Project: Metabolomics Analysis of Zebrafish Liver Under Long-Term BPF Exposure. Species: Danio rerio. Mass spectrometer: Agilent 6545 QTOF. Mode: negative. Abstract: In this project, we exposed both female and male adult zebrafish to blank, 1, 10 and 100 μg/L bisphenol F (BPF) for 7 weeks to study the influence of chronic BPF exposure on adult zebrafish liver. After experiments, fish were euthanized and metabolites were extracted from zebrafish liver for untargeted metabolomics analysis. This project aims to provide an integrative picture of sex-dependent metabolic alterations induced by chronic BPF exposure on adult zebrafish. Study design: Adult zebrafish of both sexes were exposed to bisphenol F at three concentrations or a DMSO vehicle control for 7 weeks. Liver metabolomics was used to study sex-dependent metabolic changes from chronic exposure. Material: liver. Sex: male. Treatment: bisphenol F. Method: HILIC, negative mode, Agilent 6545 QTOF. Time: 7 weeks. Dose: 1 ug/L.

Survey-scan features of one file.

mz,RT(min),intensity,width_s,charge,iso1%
171.0,4.82,8.8e2,21,-,-
173.0,4.83,3.6e3,8,1,11
116.9,4.83,8.6e2,13,-,-
153.0,4.83,8.0e2,7,-,-
154.9,4.83,6.3e2,7,-,-
236.1,4.85,8.8e2,6,-,-
410.0,4.85,7.0e2,4,-,-
232.9,4.85,6.3e2,13,-,-
171.0,4.85,5.8e2,49,-,-
105.0,4.87,6.3e2,8,-,-
171.1,4.88,1.2e3,10,-,-
208.9,4.92,5.3e3,15,1,11
123.9,4.92,6.7e2,19,-,-
116.1,4.93,3.1e3,9,-,-
229.0,4.97,2.6e3,16,-,-
212.0,4.97,2.2e3,3,-,-
175.1,4.97,1.4e3,7,-,-
246.1,4.97,9.7e2,10,-,-
199.8,4.97,8.7e2,8,-,-
131.0,4.97,5.6e2,11,-,-
113.0,4.97,5.5e2,22,-,-
97.0,4.98,1.6e4,8,-,-
227.0,4.98,7.4e3,15,1,8
99.0,4.98,5.1e3,8,-,-
114.1,4.98,2.5e3,8,-,-
210.9,4.98,2.2e3,16,-,-
195.8,4.98,1.4e3,8,-,-
197.8,4.98,1.3e3,8,-,-
132.9,4.98,8.1e2,9,-,-
132.0,4.98,7.6e2,9,-,-
256.0,4.98,6.9e2,7,-,-
134.9,5.00,1.1e3,9,-,-
134.9,5.00,9.9e2,9,-,-
292.1,5.00,6.6e2,17,-,-
173.0,5.02,7.2e3,7,1,7
212.0,5.02,4.9e3,6,-,-
282.1,5.02,1.2e3,10,-,-
318.1,5.02,6.1e2,6,-,-
226.0,5.02,5.3e2,12,-,-
149.0,5.03,2.1e3,8,-,-
157.0,5.05,9.4e2,9,-,-
215.0,5.05,7.6e2,12,-,-
346.9,5.05,7.3e2,15,-,-
286.9,5.05,5.7e2,15,-,-
348.9,5.05,5.3e2,14,-,-
138.0,5.08,2.0e3,11,-,-
135.0,5.12,2.9e3,9,-,-
173.0,5.17,1.1e4,21,1,8
144.1,5.18,8.3e2,8,-,-
220.1,5.20,1.9e3,8,-,-
132.0,5.20,6.2e2,8,-,-
310.1,5.22,1.5e3,9,-,-
194.9,5.22,1.5e3,35,-,-
337.9,5.23,1.4e3,91,-,-
155.0,5.23,7.3e2,28,-,-
88.0,5.25,1.0e3,7,-,-
131.0,5.27,7.7e2,8,-,-
305.0,5.27,5.7e2,6,-,-
173.1,5.28,8.5e2,7,-,-
95.0,5.30,1.2e4,108,-,-
173.0,5.30,4.0e3,26,-,-
77.0,5.31,8.0e2,45,-,-
283.3,5.31,6.7e2,25,-,-
339.9,5.31,6.2e2,97,-,-
209.0,5.33,7.1e2,22,-,-
354.0,5.33,6.9e2,8,-,-
165.0,5.35,2.4e3,9,-,-
180.1,5.35,2.4e3,9,-,-
140.0,5.35,1.2e3,10,-,-
222.1,5.38,1.1e3,9,-,-
280.1,5.41,4.4e3,8,1,14
327.1,5.43,1.4e3,10,-,-
252.1,5.43,8.6e2,9,-,-
135.0,5.45,3.3e4,9,1,4
309.0,5.45,1.5e3,9,-,-
239.0,5.45,5.7e2,8,-,-
145.0,5.46,6.3e2,15,-,-
335.0,5.46,5.7e2,7,-,-
168.1,5.48,1.2e3,5,-,-
127.1,5.48,7.6e2,7,-,-
315.1,5.48,6.4e2,10,-,-
102.1,5.51,1.0e3,8,-,-
167.0,5.53,7.6e3,8,-,-
190.0,5.53,5.3e2,25,-,-
335.1,5.55,1.2e3,6,-,-
83.0,5.56,6.5e2,108,-,-
154.0,5.58,1.1e3,11,-,-
395.1,5.60,2.7e3,14,-,-
403.0,5.60,1.2e3,12,-,-
415.1,5.63,4.0e3,7,1,20
99.0,5.63,2.4e3,13,-,-
414.1,5.63,9.7e2,7,-,-
274.1,5.63,6.6e2,6,-,-
85.0,5.63,5.7e2,11,-,-
203.1,5.65,2.6e5,10,1,5
391.1,5.65,8.1e3,9,1,15
383.1,5.65,4.1e3,10,1,21
390.1,5.65,1.7e3,9,-,-
171.0,5.65,1.5e3,12,-,-
283.3,5.65,5.6e2,28,-,-
487.1,5.66,1.1e3,9,-,-
113.0,5.68,2.8e3,8,-,-
174.0,5.68,1.5e3,9,-,-
174.0,5.73,1.5e3,8,-,-
104.0,5.76,5.1e3,46,-,-
455.1,5.76,5.2e2,6,-,-
245.0,5.78,1.4e4,7,1,6
175.0,5.78,1.8e3,5,-,-
209.0,5.78,1.0e3,23,-,-
283.0,5.80,1.0e3,24,-,-
463.1,5.80,5.3e2,21,-,-
85.0,5.80,5.2e2,7,-,-
784.2,5.81,1.2e3,8,1,35
116.9,5.81,9.7e2,56,-,-
344.1,5.81,6.6e2,7,-,-
361.0,5.83,1.8e3,15,1,15
129.0,5.83,1.5e3,61,-,-
147.0,5.83,1.3e3,60,-,-
173.0,5.83,8.8e2,18,-,-
191.0,5.85,2.7e3,59,-,-
217.0,5.85,1.1e3,24,-,-
215.0,5.86,3.3e3,24,1,9
227.0,5.86,1.0e3,18,-,-
181.0,5.86,6.7e2,12,-,-
195.1,5.88,8.4e3,9,1,8
149.0,5.88,7.4e2,24,-,-
349.2,5.88,5.6e2,14,-,-
119.0,5.90,7.1e3,25,-,-
179.1,5.91,2.9e4,11,1,5
359.1,5.91,8.0e3,9,1,12
161.0,5.91,4.1e3,17,-,-
113.0,5.91,4.1e3,17,-,-
101.0,5.91,3.4e3,19,-,-
143.0,5.91,2.0e3,10,-,-
131.0,5.91,1.1e3,24,-,-
242.1,5.91,5.9e2,19,-,-
89.0,5.93,1.6e4,21,1,4
367.1,5.93,5.5e3,21,1,15
71.0,5.93,4.1e3,22,-,-
547.2,5.93,2.5e3,8,1,21
366.1,5.93,1.3e3,23,-,-
189.0,5.93,8.4e2,9,-,-
85.0,5.93,7.6e2,10,-,-
225.1,5.93,6.3e2,22,-,-
143.1,5.95,2.2e3,4,-,-
546.2,5.95,5.5e2,9,-,-
298.1,5.98,9.7e3,6,1,10
165.0,5.98,2.2e3,9,-,-
128.0,5.98,1.6e3,7,-,-
383.1,5.98,1.1e3,7,-,-
204.1,5.98,7.0e2,4,-,-
172.0,5.98,6.2e2,4,-,-
118.1,5.99,1.1e4,7,1,5
174.0,5.99,2.8e3,11,-,-
310.1,5.99,2.2e3,5,-,-
160.1,5.99,1.4e3,7,-,-
310.1,5.99,9.4e2,5,-,-
304.1,6.03,1.9e3,5,-,-
363.1,6.03,5.7e2,5,-,-
88.0,6.04,1.2e4,7,1,3
130.1,6.04,7.1e3,8,1,5
115.0,6.04,1.6e3,10,-,-
175.0,6.06,1.2e5,8,1,4
87.0,6.06,1.8e3,18,-,-
351.1,6.08,6.1e3,6,1,13
126.0,6.09,5.1e3,4,-,-
300.0,6.11,6.3e3,11,1,9
359.0,6.11,2.4e3,6,-,-
168.0,6.14,9.5e2,9,-,-
124.0,6.16,4.2e5,9,1,2
249.0,6.16,3.2e4,7,1,4
80.0,6.16,9.2e3,9,-,-
499.1,6.16,2.8e3,7,1,12
381.1,6.16,1.0e3,8,-,-
624.1,6.16,9.5e2,12,-,-
318.1,6.18,2.7e3,9,-,-
749.1,6.18,7.0e2,14,-,-
171.0,6.19,1.8e3,9,-,-
874.1,6.19,5.6e2,14,-,-
195.0,6.26,3.8e3,5,-,-
108.0,6.26,5.9e2,8,-,-
145.0,6.29,8.8e2,10,-,-
403.6,6.33,1.7e3,7,-,-
808.1,6.34,2.0e3,8,1,26
298.0,6.36,2.1e3,6,-,-
279.1,6.36,1.2e3,9,-,-
143.0,6.36,7.5e2,13,-,-
271.0,6.38,6.0e2,5,-,-
195.1,6.39,4.0e3,13,1,8
365.1,6.43,1.2e3,9,-,-
270.1,6.43,6.5e2,6,-,-
154.1,6.44,8.0e3,14,1,8
300.1,6.44,8.2e2,8,-,-
145.1,6.46,2.8e4,8,1,6
319.0,6.46,1.3e3,11,-,-
291.1,6.46,1.0e3,6,-,-
127.1,6.46,9.4e2,8,-,-
313.1,6.46,8.0e2,6,-,-
205.0,6.53,1.4e3,8,-,-
159.0,6.53,6.3e2,9,-,-
113.0,6.54,6.5e2,9,-,-
116.9,6.54,5.8e2,24,-,-
337.1,6.56,2.5e3,9,1,15
487.2,6.56,8.4e2,7,-,-
305.0,6.58,7.8e2,7,-,-
173.0,6.59,2.1e3,12,-,-
129.0,6.59,1.4e3,17,-,-
473.2,6.59,1.2e3,8,-,-
496.2,6.59,6.2e2,7,-,-
147.0,6.61,2.2e3,24,-,-
179.1,6.61,7.3e2,22,-,-
131.0,6.62,1.9e4,7,1,5
191.0,6.62,3.3e3,17,-,-
87.0,6.62,2.0e3,8,-,-
664.1,6.62,1.8e3,7,1,23
161.0,6.64,3.1e3,11,-,-
104.0,6.64,2.5e3,8,-,-
341.1,6.64,1.2e3,12,-,-
446.2,6.64,6.0e2,4,-,-
286.1,6.66,2.8e3,9,-,-
209.0,6.66,1.2e3,16,-,-
688.2,6.69,1.2e3,7,-,-
693.1,6.71,8.6e2,5,-,-
173.0,6.71,7.6e2,10,-,-
236.0,6.71,6.8e2,6,-,-
424.0,6.71,5.6e2,5,-,-
346.1,6.72,2.2e4,7,1,8
458.1,6.72,7.7e2,5,-,-
189.0,6.72,6.8e2,6,-,-
266.9,6.72,6.1e2,5,-,-
79.0,6.74,3.1e3,7,-,-
653.1,6.74,1.2e3,6,-,-
453.1,6.74,7.6e2,7,-,-
111.0,6.76,4.6e3,7,-,-
418.1,6.76,8.5e2,5,-,-
306.1,6.79,3.9e4,8,1,8
188.1,6.79,1.3e3,8,-,-
613.2,6.79,6.3e2,6,-,-
99.0,6.81,9.8e2,9,-,-
766.1,6.81,5.2e2,8,-,-
131.1,6.84,2.0e3,9,-,-
128.0,6.84,1.1e3,10,-,-
382.6,6.84,5.4e2,8,-,-
146.0,6.86,4.9e4,9,1,4
488.2,6.86,3.1e3,9,1,21
662.1,6.86,2.1e3,9,1,22
102.1,6.86,2.0e3,9,-,-
540.1,6.86,7.0e2,8,-,-
214.1,6.87,1.4e3,8,-,-
293.1,6.89,9.0e2,9,-,-
321.1,6.89,8.5e2,7,-,-
281.0,6.92,5.9e2,5,-,-
174.0,6.96,6.4e3,7,1,9
474.1,6.96,9.5e2,5,-,-
194.9,6.96,7.0e2,7,-,-
133.0,6.97,1.9e3,4,-,-
265.1,7.01,1.3e3,5,-,-
132.0,7.02,5.9e4,12,-,-
115.0,7.02,7.5e2,14,-,-
88.0,7.04,2.7e3,12,-,-
244.1,7.07,1.0e4,8,1,5
123.0,7.07,9.3e2,9,-,-
103.0,7.07,7.5e2,15,-,-
167.0,7.07,5.8e2,8,-,-
97.0,7.09,1.0e4,8,-,-
182.1,7.09,2.8e3,8,-,-
79.0,7.09,1.7e3,11,-,-
166.0,7.09,1.0e3,11,-,-
228.1,7.09,9.2e2,10,-,-
117.0,7.11,5.8e3,4,-,-
96.0,7.11,1.1e3,9,-,-
162.0,7.12,7.0e2,8,-,-
154.1,7.12,6.7e2,7,-,-
134.0,7.12,5.4e2,7,-,-
171.0,7.19,5.9e3,7,-,-
147.0,7.21,3.3e3,11,-,-
343.0,7.21,6.7e2,4,-,-
558.1,7.22,6.5e3,8,1,17
495.0,7.22,1.8e3,5,-,-
401.0,7.22,6.1e2,8,-,-
323.0,7.24,9.1e3,8,1,10
270.0,7.24,8.7e2,9,-,-
647.1,7.25,1.1e3,6,-,-
493.0,7.25,5.8e2,5,-,-
145.0,7.27,6.9e3,8,1,6
101.0,7.27,2.0e3,8,-,-
827.2,7.27,6.3e2,6,-,-
169.0,7.29,5.8e2,7,-,-
487.1,7.34,8.3e2,7,-,-
606.1,7.37,2.4e4,7,1,13
91.0,7.37,1.7e3,16,-,-
210.0,7.39,1.3e3,8,-,-
426.0,7.42,6.4e3,9,1,11
341.1,7.42,2.7e3,19,1,16
347.0,7.44,9.0e3,8,1,11
503.2,7.44,5.4e3,18,1,17
161.0,7.44,1.9e3,19,-,-
443.1,7.44,5.9e2,18,-,-
425.1,7.45,5.2e2,17,-,-
229.0,7.49,1.0e3,9,-,-
613.1,7.49,6.0e2,8,-,-
79.0,7.57,2.7e3,14,-,-
97.0,7.59,1.1e4,14,-,-
115.0,7.59,8.7e3,12,1,5
140.0,7.59,1.9e3,9,-,-
231.0,7.59,1.6e3,11,-,-
71.0,7.59,1.3e3,12,-,-
292.9,7.59,1.0e3,12,-,-
89.0,7.59,9.6e2,13,-,-
255.2,7.59,8.9e2,578,-,-
133.0,7.60,1.9e5,12,1,3
194.9,7.60,1.4e3,14,-,-
135.0,7.67,2.4e3,12,-,-
153.0,7.67,2.2e3,10,-,-
207.0,7.67,2.2e3,10,-,-
196.9,7.69,5.3e2,16,-,-
259.0,7.70,2.3e3,14,-,-
357.0,7.70,1.1e3,8,-,-
325.1,7.77,1.1e3,28,-,-
91.0,7.79,1.7e3,31,-,-
217.0,7.79,5.3e2,10,-,-
289.0,7.82,1.1e3,9,-,-
221.1,7.84,8.7e2,8,-,-
565.0,7.87,1.9e4,8,1,12
665.2,7.88,3.1e3,16,1,26
403.0,7.92,8.0e2,10,-,-
164.0,7.92,5.8e2,29,-,-
169.0,7.95,4.0e3,8,-,-
362.1,7.98,1.4e3,9,-,-
149.0,7.98,1.3e3,10,-,-
163.0,8.00,1.1e4,29,-,-
185.0,8.00,2.7e3,9,-,-
119.0,8.00,1.4e3,4,-,-
263.0,8.00,6.2e2,7,-,-
506.0,8.02,5.1e3,13,1,11
91.0,8.03,1.4e3,6,-,-
84.0,8.08,5.6e3,519,-,-
259.0,8.12,4.8e3,9,1,9
357.0,8.12,2.6e3,7,-,-
139.0,8.13,8.2e2,9,-,-
91.0,8.17,1.4e3,14,-,-
270.9,8.17,8.5e2,15,-,-
129.0,8.17,6.6e2,8,-,-
173.0,8.18,1.8e3,8,-,-
190.0,8.18,5.2e2,9,-,-
252.9,8.20,6.6e2,9,-,-
351.1,8.20,6.3e2,7,-,-
97.0,8.23,2.4e4,11,-,-
194.9,8.23,8.4e3,6,-,-
283.0,8.23,8.8e2,10,-,-
196.9,8.23,7.7e2,5,-,-
99.0,8.23,7.6e2,13,-,-
80.0,8.23,6.2e2,10,-,-
264.9,8.25,6.0e3,5,-,-
174.9,8.25,1.4e3,11,-,-
371.5,8.25,9.5e2,10,-,-
176.9,8.25,6.5e2,4,-,-
744.1,8.25,6.2e2,8,-,-
167.0,8.27,7.3e3,6,-,-
79.0,8.27,2.6e3,7,-,-
89.0,8.27,1.7e3,12,-,-
335.0,8.27,6.6e2,5,-,-
245.0,8.28,1.3e3,5,-,-
116.9,8.32,7.2e2,20,-,-
97.0,8.43,5.2e2,13,-,-
91.0,8.48,1.6e3,12,-,-
123.0,8.48,6.4e2,12,-,-
101.0,8.50,3.9e3,12,-,-
145.0,8.50,9.0e2,13,-,-
483.0,8.51,5.7e2,12,-,-
91.0,8.53,1.6e3,20,-,-
182.9,8.60,1.5e3,5,-,-
117.0,8.63,4.1e4,10,-,-
73.0,8.63,1.3e4,11,-,-
198.9,8.63,5.7e3,8,-,-
200.9,8.63,9.3e2,7,-,-
336.8,8.63,8.2e2,6,-,-
260.9,8.63,5.3e2,10,-,-
156.9,8.63,5.3e2,10,-,-
161.0,8.65,1.3e4,10,1,3
154.9,8.65,3.9e3,8,-,-
236.9,8.65,2.4e3,8,-,-
298.9,8.65,9.8e2,7,-,-
238.9,8.65,6.1e2,7,-,-
119.0,8.66,2.2e3,11,-,-
220.9,8.66,1.4e3,12,-,-
75.0,8.66,9.3e2,11,-,-
182.9,8.73,2.8e3,12,-,-
138.9,8.75,2.9e3,15,-,-
204.9,8.76,1.2e3,9,-,-
101.0,8.78,1.4e4,8,-,-
123.0,8.78,3.3e3,9,-,-
145.0,8.78,2.6e3,12,-,-
167.0,8.78,1.9e3,8,-,-
188.9,8.80,7.1e2,7,-,-
85.0,8.83,5.8e2,25,-,-
91.0,8.90,1.4e3,10,-,-
579.0,8.95,2.0e3,10,1,20
194.9,8.98,7.1e2,77,-,-
145.1,9.05,6.9e2,8,-,-
